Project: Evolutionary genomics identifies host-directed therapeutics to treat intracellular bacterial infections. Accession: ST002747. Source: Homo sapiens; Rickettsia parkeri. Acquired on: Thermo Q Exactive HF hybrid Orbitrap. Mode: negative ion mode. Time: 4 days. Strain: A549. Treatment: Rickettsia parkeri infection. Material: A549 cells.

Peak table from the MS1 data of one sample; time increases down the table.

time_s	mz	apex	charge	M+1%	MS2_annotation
521	648.631	4.6e6	-	-
521	691.637	9.3e6	-	-
521	1345.918	8.5e6	1	88
521	479.484	2.3e6	1	38
523	678.642	6.2e6	1	48
523	692.658	7.3e6	1	51
523	675.642	2.4e6	1	46
524	1371.934	3.8e7	1	84
524	1393.915	4.4e6	1	83
524	1422.952	2.1e6	-	-
526	1421.946	2.4e6	-	-
528	776.435	5.4e6	1	40
529	1397.949	2.4e7	1	86
529	1419.931	3.6e6	1	82
533	1423.966	1.0e7	1	89
536	1385.949	4.8e6	1	87
539	755.653	2.2e6	1	47
539	708.652	2.1e6	1	61
539	725.643	7.3e6	1	48
539	722.668	3.2e6	1	50
539	1450.983	2.6e6	-	-
540	1411.966	2.6e6	1	88
542	958.750	2.2e6	1	62	PC 44:1, C52H102NO8P [M+CH3COO]-
544	1395.931	1.7e6	1	77
545	1373.949	1.8e7	1	86
546	1422.950	5.4e6	-	-
547	1399.965	8.0e7	1	87
547	1449.978	3.2e6	-	-
548	1421.947	6.1e6	-	-
548	699.480	3.9e6	2	70
550	491.360	3.3e6	-	-
552	1425.981	3.8e7	1	87
552	856.682	2.3e6	1	51	PE 44:1, C49H96NO8P [M-H]-
552	1448.966	3.5e6	-	-
554	680.657	7.2e6	1	49
554	1447.962	4.2e6	-	-
554	694.673	1.0e7	1	48
554	677.658	2.8e6	1	50
554	697.648	2.6e6	1	45
555	736.684	3.2e6	1	52
556	722.668	2.0e6	1	57
557	1451.997	1.2e7	1	87
557	739.659	4.7e6	1	49
557	1473.978	1.9e6	1	87
557	1387.965	1.8e6	1	85
559	1413.982	8.8e6	1	87
561	1478.012	2.1e6	1	85
563	1439.998	2.8e6	1	89
565	1375.965	3.0e6	1	84
566	1423.964	2.1e6	1	89
567	1401.981	1.8e7	1	86
569	1449.978	6.3e6	1	94
570	1427.997	7.0e7	1	89
570	713.496	2.8e6	2	78
573	1454.012	1.9e7	1	93
574	1475.994	2.4e6	1	94
578	1480.028	3.1e6	1	92
580	1442.013	4.9e6	1	90
581	1444.019	1.9e6	-	-
587	1403.996	7.4e6	1	86
588	1430.013	8.2e6	1	88
591	1456.028	2.0e7	1	90
592	1478.010	3.8e6	1	90
670	293.176	5.5e6	1	19
670	378.276	2.2e6	-	-
671	377.273	9.8e6	-	-
721	391.289	2.5e7	1	25
721	1030.868	1.8e6	1	71
721	505.376	9.1e6	1	38
727	282.252	1.9e6	1	16
727	1058.899	1.7e6	1	76
727	463.329	5.0e6	1	31
729	1073.846	2.4e6	1	88
731	473.400	6.4e6	-	-
731	253.217	3.6e6	-	-
732	283.264	1.1e7	1	21
732	529.463	9.4e6	1	39
732	255.233	9.3e6	1	18
732	281.249	8.6e6	-	-
735	1115.894	4.0e6	1	90
735	474.404	2.1e6	-	-
751	265.148	2.7e6	1	16
751	325.184	7.4e6	-	-
752	311.169	7.8e6	-	-	C17H27O3S-
752	297.153	2.8e6	-	-	C16H25O3S-
752	339.200	4.2e6	1	22
752	433.336	4.3e6	1	29
760	287.994	3.0e6	1	13
765	373.011	2.7e6	1	9
765	358.995	1.9e6	1	8
765	455.014	1.7e6	1	13
